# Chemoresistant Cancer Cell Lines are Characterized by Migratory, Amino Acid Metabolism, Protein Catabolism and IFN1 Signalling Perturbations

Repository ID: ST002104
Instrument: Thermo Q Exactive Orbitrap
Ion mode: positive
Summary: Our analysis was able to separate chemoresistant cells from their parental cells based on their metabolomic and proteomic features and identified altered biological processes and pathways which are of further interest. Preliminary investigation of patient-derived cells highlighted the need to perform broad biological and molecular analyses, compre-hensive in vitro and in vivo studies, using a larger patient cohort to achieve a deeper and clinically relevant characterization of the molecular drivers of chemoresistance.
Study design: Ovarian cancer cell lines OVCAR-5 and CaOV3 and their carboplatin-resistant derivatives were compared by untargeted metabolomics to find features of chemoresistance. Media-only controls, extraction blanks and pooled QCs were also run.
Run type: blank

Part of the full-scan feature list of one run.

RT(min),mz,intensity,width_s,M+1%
18.66,94.930,2.9e7,52,-
18.66,717.467,3.9e6,52,-
18.71,718.470,1.7e6,52,40
18.71,252.048,1.6e6,55,-
18.73,96.928,4.6e6,17,-
18.80,144.973,1.9e6,103,-
18.82,679.511,9.4e6,230,-
18.83,145.001,1.4e6,9,-
18.92,96.928,3.5e6,13,-
19.12,144.967,1.3e6,22,-
19.15,96.928,2.1e6,23,-
19.26,145.001,1.4e6,6,-
19.37,145.001,2.1e6,4,-
19.37,144.961,1.3e6,11,-
19.43,144.998,1.4e6,18,-
19.47,132.102,4.2e6,461,-
19.47,146.985,2.1e6,8,-
19.61,373.233,1.0e7,198,21
19.61,455.349,1.9e6,231,-
19.61,194.118,1.6e6,107,-
19.62,340.259,1.6e8,90,42
19.62,227.175,5.0e7,249,-
19.62,144.992,3.3e6,68,-
19.62,123.964,2.9e6,293,-
19.62,351.250,2.9e6,20,-
19.62,453.845,2.0e6,97,-
19.62,276.728,1.9e6,133,-
19.62,227.677,1.8e6,4,-
19.62,349.265,1.7e6,15,37
19.75,144.960,1.6e6,7,-
19.84,146.990,1.5e6,70,-
19.91,118.086,7.6e6,319,-
19.91,144.987,3.6e6,12,-
19.93,144.998,1.4e6,7,-
19.93,146.985,1.3e6,12,-
20.04,144.960,1.5e6,15,-
20.13,224.128,2.5e6,260,-
20.24,144.928,1.8e6,30,-
20.25,308.218,1.4e6,135,-
20.41,145.134,2.0e6,20,-
20.42,475.326,1.5e6,90,-
20.86,128.954,1.5e6,61,-
21.04,141.114,1.5e6,111,9
21.18,162.985,2.1e6,220,-
21.20,139.018,1.4e6,311,-
21.40,97.991,1.2e6,18,-
23.90,342.164,2.5e6,4,32
24.71,212.087,1.5e6,7,-
25.50,121.958,2.6e6,405,-
25.50,123.955,1.4e6,400,-
25.50,97.992,1.3e6,14,-
26.19,212.087,1.6e6,14,-
26.73,97.991,1.3e6,21,-
27.00,274.932,1.5e6,4,-
27.00,220.191,1.4e6,176,-
27.01,413.778,6.8e6,7,-
27.01,415.776,4.4e6,7,9
27.01,411.780,3.8e6,7,9
27.01,210.899,3.2e6,8,5
27.01,171.113,2.7e6,24,12
27.01,502.711,2.2e6,8,10
27.01,189.881,2.1e6,7,-
27.01,187.883,2.0e6,7,-
27.01,192.888,1.9e6,10,-
27.01,211.913,1.6e6,7,-
27.01,234.919,1.6e6,14,-
27.01,209.915,1.6e6,7,-
27.01,300.846,1.4e6,6,-
27.03,194.886,1.5e6,11,-
27.04,130.967,1.4e7,9,4
27.04,219.899,2.6e6,8,-
27.04,221.897,2.3e6,8,-
27.04,269.976,1.6e6,6,-
27.06,212.095,1.4e8,165,8
27.06,123.055,1.6e6,522,-
27.07,313.983,1.7e6,6,-
27.07,194.118,1.4e6,39,-
27.09,176.962,1.7e6,7,-
27.11,308.091,1.5e7,11,11
27.11,349.265,3.6e6,12,36
27.15,158.154,3.2e6,21,-
27.15,329.005,1.9e6,22,-
27.17,288.253,1.2e7,24,19
27.17,316.284,2.9e6,11,-
27.17,340.225,1.2e6,7,-
27.18,276.196,1.1e7,27,20
27.18,279.159,6.0e6,14,17
27.18,149.023,2.2e6,14,-
27.18,260.222,2.2e6,26,-
27.18,360.181,1.6e6,14,-
27.18,295.238,1.2e6,18,-
27.20,331.254,1.9e6,9,52
27.21,276.728,2.3e6,37,-
27.21,327.008,1.7e6,25,-
27.23,119.040,1.4e6,19,-
27.26,498.401,5.0e6,39,-
27.26,232.191,3.6e6,29,-
27.27,272.233,3.8e6,41,-
27.29,400.244,4.4e6,42,-
27.29,229.182,2.8e6,42,-
27.29,163.075,1.9e6,25,-
27.30,227.175,2.4e8,43,-
27.30,239.128,3.5e6,26,-
27.30,340.302,1.7e6,8,-
27.30,222.185,1.6e6,26,-
27.30,278.212,1.5e6,26,-
27.33,453.258,1.7e6,21,-
27.35,393.311,2.1e6,29,-
27.35,114.091,1.4e6,25,-
27.36,227.152,1.5e6,42,-
27.36,215.175,1.4e6,31,-
27.41,222.149,1.3e6,12,-
27.43,383.217,4.3e6,40,-
27.43,249.206,1.3e6,28,-
27.49,453.277,3.4e6,38,-
27.49,476.329,2.4e6,22,-
27.50,456.352,3.1e6,36,-
27.53,470.370,1.9e8,37,28
27.53,696.537,6.0e7,35,44
27.53,209.165,2.6e6,39,-
27.53,462.351,2.6e6,34,-
27.53,113.335,2.1e6,37,-
27.53,499.405,2.0e6,16,-
27.55,453.343,5.2e8,38,27
27.55,679.511,2.2e8,36,42
27.55,228.179,3.2e7,42,-
27.55,701.493,1.7e7,26,-
27.55,703.498,2.0e6,25,-
27.55,725.571,1.9e6,24,-
27.56,475.325,8.4e6,35,-
27.58,453.410,3.2e6,16,-
27.58,143.040,1.7e6,28,-
27.58,470.439,1.4e6,26,-
27.58,454.848,1.3e6,18,-
27.58,113.071,1.2e6,34,-
27.59,100.112,1.4e6,40,-
27.59,464.836,1.2e6,10,-
27.61,702.496,8.3e6,26,-
27.61,453.429,1.9e6,13,-
27.61,453.239,1.9e6,21,-
27.61,227.138,1.3e6,19,-
27.61,340.191,1.3e6,16,-
27.62,724.569,3.4e6,34,-
27.64,453.845,1.2e7,42,-
27.65,341.262,3.0e7,46,-
27.65,453.467,1.5e6,18,-
27.67,461.857,1.9e6,15,-
27.67,340.302,1.9e6,19,-
27.70,462.851,1.7e6,18,-
27.71,464.335,1.5e6,16,-
27.73,227.677,2.2e6,15,-
27.74,351.250,5.5e6,25,-
27.74,341.764,5.1e6,46,-
27.74,453.258,1.5e6,14,-
27.74,453.447,1.3e6,5,-
27.79,340.259,3.0e8,46,42
27.79,351.752,2.4e6,44,-
27.99,373.233,2.2e6,28,-
27.99,504.709,2.1e6,34,-
28.00,502.711,2.5e6,36,-
28.08,144.937,1.3e6,11,-
28.08,506.708,1.3e6,22,-
28.16,500.713,1.2e6,23,-
28.20,146.958,1.3e6,10,-
28.26,112.087,2.5e6,47,-
28.28,145.001,4.2e6,12,-
28.28,147.000,2.0e6,12,-
28.40,498.402,1.2e6,33,-
28.45,215.035,2.6e6,45,-
28.48,147.026,1.3e6,15,-
28.49,147.003,2.2e6,17,-
28.49,291.095,1.3e6,36,-
28.51,103.955,5.1e7,24,-
28.51,145.007,2.7e6,6,-
28.51,146.957,1.8e6,6,-
28.58,147.028,1.9e6,31,-
28.65,145.010,1.8e6,13,-
28.69,144.994,1.4e7,106,-
28.69,419.056,2.1e6,20,-
28.71,146.935,2.0e6,64,-
28.72,144.961,9.0e6,11,-
28.72,145.005,7.7e6,5,-
28.72,146.959,4.2e6,15,-
28.75,330.123,7.3e6,89,21
28.75,421.055,1.6e6,39,-
28.77,270.902,1.7e6,37,-
28.81,242.880,2.8e6,95,-
28.83,105.954,3.4e7,36,-
28.83,145.002,8.5e6,16,-
28.83,144.967,6.2e6,42,-
28.83,147.001,3.8e6,9,-
28.83,104.959,2.3e6,58,-
28.84,359.835,1.3e6,25,-
28.86,145.985,6.6e7,112,-
28.87,144.935,4.6e6,30,-
28.87,476.329,2.4e6,45,-
28.87,515.266,1.4e6,38,-
28.89,145.979,1.3e7,107,-
28.89,144.963,7.0e6,5,-
28.89,146.961,3.1e6,6,-
28.90,123.964,7.0e6,78,-
28.92,121.966,1.4e7,80,-
28.92,224.914,5.1e6,53,-
28.92,131.962,2.5e6,55,-
28.92,315.845,2.0e6,57,-
28.94,144.987,2.5e7,75,-
28.95,144.970,1.0e7,69,-
28.95,145.028,4.6e6,47,-
28.97,144.998,9.2e6,26,-
28.97,146.996,4.2e6,30,-
28.97,268.904,1.6e6,18,-
28.98,313.847,1.8e6,40,-
29.04,144.982,1.5e9,116,-
29.04,146.980,6.8e8,116,5
29.04,103.955,7.6e7,99,-
29.04,105.954,3.5e7,9,3
29.04,475.326,6.7e6,91,-
29.04,289.097,2.5e6,60,-
29.04,210.899,1.9e6,52,-
29.06,226.913,4.7e6,52,-
29.09,147.029,2.2e6,21,-
29.12,145.001,1.0e7,5,-
29.12,144.960,6.9e6,6,-
29.12,144.938,4.5e6,29,-
29.12,146.957,3.0e6,5,-
29.12,146.964,2.5e6,15,-
29.12,212.897,1.7e6,16,-
29.13,146.985,9.0e6,62,-
29.13,147.977,5.2e6,97,-
29.13,133.960,1.5e6,38,-
29.19,145.004,6.1e6,5,-
29.21,146.932,1.9e6,50,-
29.27,146.958,2.2e6,24,-
29.29,145.027,4.2e6,16,-
29.29,228.911,1.4e6,56,-
29.30,147.026,2.0e6,64,-
29.32,335.809,1.5e6,4,-
29.35,333.811,1.5e6,38,-
29.44,233.939,1.5e6,40,-
29.54,145.001,8.3e6,23,-
29.56,144.960,5.2e6,8,-
29.56,145.007,2.3e6,5,-
29.59,145.032,1.8e6,7,-
29.61,146.991,5.9e6,78,-
29.61,145.029,3.5e6,26,-
29.73,144.963,6.1e6,17,-
29.79,146.992,4.3e6,29,-
29.79,146.974,1.3e6,6,-
29.79,144.103,1.3e6,19,-
29.86,146.964,1.6e6,8,-
29.88,144.939,2.4e6,8,-
29.96,146.990,5.3e6,66,-
29.99,233.939,1.4e6,17,-
29.99,235.937,1.3e6,11,-
30.02,144.970,4.9e6,60,-
30.08,144.962,5.6e6,14,-
30.08,145.005,4.7e6,12,-
30.08,146.961,2.5e6,13,-
30.08,147.004,2.2e6,18,-
30.14,144.966,3.1e6,12,-
30.21,146.957,1.8e6,15,-
30.31,235.922,2.0e6,7,-
30.31,233.924,1.4e6,7,-
30.34,144.966,3.7e6,11,-
30.34,146.964,1.7e6,15,-
30.37,144.957,1.5e6,15,-
30.41,144.975,3.1e6,8,-
30.41,146.999,1.5e6,8,-
30.46,246.876,1.5e6,26,-
30.58,144.939,1.9e6,46,-
30.59,144.963,4.2e6,7,-
30.59,146.960,2.1e6,15,-
30.59,147.002,1.7e6,19,-
30.61,146.964,1.6e6,11,-
30.70,146.990,4.0e6,43,-
30.73,145.026,1.8e6,54,-
30.79,147.004,1.3e6,9,-
30.96,146.964,1.2e6,7,-
30.97,145.001,4.8e6,5,-
30.97,147.000,2.1e6,5,-
31.02,145.005,3.6e6,17,-
31.06,144.966,2.7e6,6,-
31.19,144.961,3.2e6,14,-
31.28,144.966,2.9e6,8,-
31.31,145.001,4.5e6,6,-
31.31,147.000,2.2e6,7,-
31.40,145.004,4.2e6,7,-
31.40,144.963,4.1e6,7,-
31.40,147.003,2.0e6,9,-
31.44,235.922,1.2e6,7,-
31.58,144.960,2.5e6,6,-
31.69,145.003,3.7e6,5,-
